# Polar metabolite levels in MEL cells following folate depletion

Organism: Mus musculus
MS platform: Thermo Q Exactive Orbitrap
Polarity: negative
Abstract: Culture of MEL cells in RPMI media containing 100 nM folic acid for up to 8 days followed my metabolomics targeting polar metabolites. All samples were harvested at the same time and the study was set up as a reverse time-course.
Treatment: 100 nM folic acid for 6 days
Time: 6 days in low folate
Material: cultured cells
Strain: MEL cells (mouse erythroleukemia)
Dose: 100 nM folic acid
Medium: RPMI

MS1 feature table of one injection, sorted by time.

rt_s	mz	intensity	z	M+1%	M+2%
714	221.155	2.4e4	-	-	-
716	306.571	3.9e5	2	19	-
716	306.068	3.6e5	1	21	18
716	275.089	2.2e5	-	-	-
716	655.113	1.2e5	-	-	-
716	152.535	9.0e4	-	-	-
716	338.006	5.5e4	-	-	-
716	669.065	4.0e4	-	-	-
716	333.030	3.8e4	-	-	-
716	610.118	3.7e4	-	-	-
716	671.081	3.6e4	-	-	-
716	174.963	2.8e4	-	-	-
716	211.035	2.6e4	-	-	-
716	166.958	2.6e4	-	-	-
719	389.986	1.1e5	-	-	-
719	203.044	6.1e4	-	-	-
719	276.020	4.1e4	-	-	-
719	197.958	3.6e4	-	-	-
719	235.171	2.6e4	-	-	-
721	261.073	3.4e5	-	-	-
721	281.016	2.5e5	-	-	-
721	293.535	2.0e5	2	21	-
721	278.999	1.5e5	-	-	-
721	262.954	6.4e4	-	-	-
721	263.005	5.1e4	-	-	-
721	485.937	4.6e4	-	-	-
721	118.051	3.8e4	-	-	-
721	158.010	2.8e4	-	-	-
723	247.058	4.6e5	1	10	-
723	275.018	3.8e5	-	-	-
723	270.940	3.1e5	-	-	-
723	209.976	2.8e5	-	-	-
723	287.954	2.6e5	-	-	-
723	366.928	2.0e5	-	-	-
723	463.969	1.7e5	-	-	-
723	289.950	1.1e5	-	-	-
723	348.918	1.0e5	-	-	-
723	132.995	1.0e5	-	-	-
723	125.900	9.4e4	-	-	-
723	558.040	9.3e4	2	42	-
723	269.943	7.7e4	-	-	-
723	138.988	7.0e4	-	-	-
723	211.972	6.7e4	-	-	-
723	314.947	6.6e4	-	-	-
723	290.947	5.9e4	-	-	-
723	212.970	3.5e4	-	-	-
723	126.020	3.1e4	-	-	-
723	226.182	2.4e4	-	-	-
726	232.010	1.6e5	-	-	-
726	229.047	9.5e4	-	-	-
726	242.465	5.3e4	-	-	-
726	144.946	4.7e4	-	-	-
728	518.958	2.3e5	1	26	-
728	512.922	1.4e5	2	31	-
728	505.434	1.2e5	-	-	-
728	417.023	1.1e5	-	-	-
728	542.930	1.0e5	-	-	-
728	500.962	7.3e4	-	-	-
728	564.954	6.3e4	-	-	-
728	281.973	6.2e4	-	-	-
728	515.924	4.9e4	-	-	-
728	125.025	4.6e4	-	-	-
728	398.958	4.5e4	-	-	-
728	516.924	4.4e4	-	-	-
728	140.966	4.3e4	-	-	-
730	526.913	2.6e5	1	32	17
730	392.905	2.4e5	-	-	-
730	421.961	2.2e5	2	34	-
730	200.994	1.9e5	-	-	-
730	258.976	1.8e5	2	33	-
730	359.990	1.7e5	-	-	-
730	158.926	1.5e5	-	-	-
730	501.936	1.4e5	2	31	-
730	282.954	1.3e5	-	-	-
730	264.953	1.3e5	-	-	-
730	522.942	1.2e5	-	-	-
730	174.938	1.2e5	-	-	-
730	264.943	1.2e5	-	-	-
730	267.439	1.1e5	-	-	-
730	535.884	9.4e4	-	-	-
730	299.956	9.2e4	-	-	-
730	320.978	8.9e4	-	-	-
730	253.463	8.2e4	-	-	-
730	306.998	8.0e4	-	-	-
730	542.890	7.9e4	-	-	-
730	169.493	7.6e4	-	-	-
730	844.938	6.5e4	-	-	-
730	269.951	5.7e4	-	-	-
730	260.967	5.6e4	-	-	-
730	206.003	5.6e4	-	-	-
730	265.468	5.4e4	-	-	-
730	586.937	5.2e4	-	-	-
730	120.743	3.9e4	-	-	-
730	505.461	3.8e4	-	-	-
730	453.965	3.7e4	-	-	-
732	414.973	2.9e5	-	-	-
732	360.972	2.7e5	-	-	-
732	111.020	2.7e5	-	-	-
732	302.967	1.9e5	-	-	-
732	240.978	1.7e5	-	-	-
